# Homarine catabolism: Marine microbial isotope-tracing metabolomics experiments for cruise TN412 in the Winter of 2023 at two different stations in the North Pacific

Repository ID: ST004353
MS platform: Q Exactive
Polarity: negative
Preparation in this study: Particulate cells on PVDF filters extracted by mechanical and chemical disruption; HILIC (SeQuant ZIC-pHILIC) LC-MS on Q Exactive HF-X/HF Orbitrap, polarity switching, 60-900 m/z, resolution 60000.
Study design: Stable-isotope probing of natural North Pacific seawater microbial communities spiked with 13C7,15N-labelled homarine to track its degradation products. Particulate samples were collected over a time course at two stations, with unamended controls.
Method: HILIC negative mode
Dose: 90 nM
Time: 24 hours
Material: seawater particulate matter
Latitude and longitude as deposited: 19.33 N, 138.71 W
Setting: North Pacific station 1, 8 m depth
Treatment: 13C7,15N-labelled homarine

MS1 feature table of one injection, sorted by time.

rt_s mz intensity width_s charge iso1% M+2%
10 382.819 1.3e5 9 - - -
10 464.764 1.3e5 7 - - -
10 284.268 1.0e5 79 - - -
10 398.792 9.0e4 7 - - -
10 182.047 8.3e4 10 - - -
10 83.043 7.7e4 23 - - -
10 176.094 7.5e4 19 - - -
10 344.824 7.0e4 6 - - -
10 63.999 4.7e4 4 - - -
10 156.913 4.5e4 6 - - -
11 95.985 4.7e5 36 - - -
11 139.975 4.6e5 43 - - -
11 162.078 2.7e5 59 - - -
11 84.044 1.7e5 34 - - -
11 118.957 1.4e5 15 - - -
11 155.036 1.2e5 11 - - -
11 117.020 1.1e5 8 - - -
11 227.105 9.9e4 18 - - -
11 119.001 9.9e4 20 - - -
11 158.055 6.6e4 40 - - -
11 414.766 5.2e4 5 - - -
11 190.081 4.6e4 7 - - -
11 141.973 4.2e4 9 - - -
12 144.975 1.3e5 33 - - -
12 358.800 1.1e5 9 - - -
12 292.828 7.5e4 14 - - -
12 336.818 5.1e4 6 - - -
12 181.051 4.9e4 10 - - -
13 154.915 1.6e5 9 - - -
13 152.082 6.5e4 30 - - -
13 179.093 6.1e4 25 - - -
13 148.112 4.4e4 19 - - -
14 96.056 4.8e5 21 - - -
14 144.056 4.7e5 93 - - -
14 173.083 3.9e5 94 - - -
14 198.078 3.8e5 25 - - -
14 210.059 3.7e5 7 - - -
14 134.071 3.2e5 19 - - -
14 190.073 3.1e5 12 - - -
14 215.074 3.0e5 25 - - -
14 161.083 2.8e5 22 - - -
14 200.094 2.7e5 21 - - -
14 216.089 2.5e5 25 - - -
14 160.062 2.4e5 25 - - -
14 158.046 2.4e5 14 - - -
14 174.078 2.4e5 23 - - -
14 156.056 2.3e5 13 - - -
14 185.083 2.2e5 11 - - -
14 165.077 2.2e5 21 - - -
14 213.089 2.2e5 32 - - -
14 148.062 2.2e5 14 - - -
14 107.037 2.1e5 18 - - -
14 184.062 2.0e5 18 - - -
14 225.089 2.0e5 15 - - -
14 183.067 2.0e5 15 - - -
14 141.001 2.0e5 19 - - -
14 210.078 1.9e5 11 - - -
14 164.082 1.9e5 21 - - -
14 226.054 1.8e5 7 - - -
14 188.094 1.7e5 10 - - -
14 115.029 1.7e5 10 - - -
14 228.089 1.6e5 9 - - -
14 204.089 1.5e5 14 - - -
14 203.093 1.4e5 23 - - -
14 196.062 1.4e5 9 - - -
14 199.073 1.3e5 14 - - -
14 134.059 1.2e5 16 - - -
14 252.100 1.2e5 9 - - -
14 229.084 1.2e5 9 - - -
14 169.051 1.2e5 29 - - -
14 239.105 1.1e5 10 - - -
14 157.007 1.1e5 6 - - -
14 112.014 1.1e5 9 - - -
14 61.036 9.2e4 43 - - -
14 224.094 9.1e4 17 - - -
14 189.089 9.0e4 32 - - -
14 61.027 8.9e4 9 - - -
14 238.859 8.7e4 23 - - -
14 165.041 8.6e4 11 - - -
14 214.109 7.9e4 10 - - -
14 144.043 7.8e4 6 - - -
14 187.081 7.6e4 12 - - -
14 251.105 7.5e4 22 - - -
14 212.874 7.5e4 17 - - -
14 215.094 7.5e4 9 - - -
14 215.105 7.2e4 8 - - -
14 320.844 7.1e4 21 - - -
14 119.043 6.7e4 16 - - -
14 240.100 6.5e4 14 - - -
14 231.100 6.3e4 9 - - -
14 215.069 6.1e4 10 - - -
14 207.088 6.1e4 9 - - -
14 170.072 5.9e4 10 - - -
14 267.100 5.2e4 7 - - -
14 160.070 5.1e4 16 - - -
14 126.030 5.1e4 14 - - -
14 186.067 5.1e4 7 - - -
14 241.121 4.9e4 9 - - -
14 160.087 4.9e4 9 - - -
14 283.638 4.8e4 54 - - -
15 214.080 2.4e5 25 - - -
15 112.998 1.6e5 4 - - -
15 117.045 1.4e5 22 - - -
15 187.073 1.3e5 12 - - -
15 119.035 1.2e5 21 - - -
15 93.019 1.0e5 6 - - -
15 257.116 8.0e4 9 - - -
15 68.024 8.0e4 17 - - -
15 128.009 7.7e4 5 - - -
15 114.935 5.6e4 19 - - -
16 161.957 8.5e4 13 - - -
16 480.738 5.2e4 10 - - -
16 108.032 4.7e4 20 - - -
17 82.048 7.3e4 13 - - -
17 129.045 6.7e4 19 - - -
17 92.013 5.9e4 8 - - -
17 76.003 5.8e4 14 - - -
17 80.024 5.7e4 10 - - -
17 109.941 5.4e4 20 - - -
17 432.816 5.4e4 19 - - -
17 157.012 5.0e4 9 - - -
17 123.030 4.4e4 28 - - -
18 61.004 8.1e4 13 - - -
18 187.098 5.6e4 12 - - -
19 82.960 4.6e4 10 - - -
21 61.017 2.7e5 5 - - -
22 174.086 4.7e4 10 - - -
22 162.030 4.4e4 6 - - -
23 212.131 6.1e4 52 - - -
24 252.101 4.9e4 6 - - -
24 108.044 5.2e4 40 - - -
24 132.039 5.2e4 5 - - -
25 80.011 1.8e5 37 - - -
26 293.176 6.1e4 17 - - -
26 226.110 5.2e4 24 - - -
26 206.046 5.1e4 23 - - -
26 178.073 4.5e4 8 - - -
28 217.084 5.0e4 16 - - -
30 64.018 6.8e4 6 - - -
31 119.043 5.2e4 5 - - -
32 61.017 2.0e5 8 - - -
32 207.088 5.2e4 7 - - -
33 61.017 2.2e5 13 - - -
33 164.057 7.6e4 21 - - -
33 176.046 6.9e4 17 - - -
34 283.265 4.0e5 404 - - -
34 115.039 6.0e4 18 - - -
35 235.121 9.4e4 21 - - -
35 199.170 6.2e4 37 - - -
36 100.003 4.5e4 12 - - -
37 117.091 9.0e4 53 - - -
38 159.030 8.1e4 19 - - -
38 172.070 7.5e4 21 - - -
38 66.017 7.3e4 24 - - -
38 149.035 5.2e4 27 - - -
38 108.032 6.1e4 24 - - -
38 132.019 5.9e4 32 - - -
38 251.105 5.3e4 6 - - -
39 64.005 5.7e4 20 - - -
39 114.935 5.2e4 24 - - -
39 97.003 4.8e4 11 - - -
40 98.024 2.2e5 174 - - -
40 336.328 8.8e4 81 - - -
40 126.030 5.2e4 21 - - -
40 166.098 4.4e4 21 - - -
40 117.928 4.4e4 6 - - -
41 366.844 5.1e4 15 - - -
42 61.998 1.0e5 42 - - -
42 171.138 4.6e4 27 - - -
43 135.970 6.3e4 45 - - -
43 154.061 5.8e4 68 - - -
43 95.979 4.9e4 26 - - -
43 215.068 4.6e4 35 - - -
44 64.018 6.0e4 30 - - -
44 215.094 6.0e4 65 - - -
44 120.043 5.6e4 13 - - -
44 222.078 5.0e4 19 - - -
46 108.019 3.0e5 37 - - -
46 185.046 6.4e4 13 - - -
46 68.024 6.2e4 13 - - -
46 160.087 5.4e4 31 - - -
46 220.084 4.7e4 8 - - -
46 129.045 4.7e4 25 - - -
46 143.082 4.6e4 21 - - -
47 191.093 1.6e5 90 - - -
47 125.071 9.4e4 12 - - -
47 179.093 6.7e4 15 - - -
47 80.024 6.0e4 11 - - -
47 199.082 5.7e4 6 - - -
48 61.001 2.9e5 10 - - -
48 151.070 5.7e4 22 - - -
48 85.003 4.7e4 6 - - -
49 84.021 4.2e4 16 - - -
51 78.918 4.8e4 31 - - -
51 156.939 4.5e4 9 - - -
51 240.100 4.4e4 14 - - -
52 207.088 5.1e4 16 - - -
52 226.110 5.0e4 17 - - -
53 99.044 4.4e4 11 - - -
53 215.105 5.0e4 43 - - -
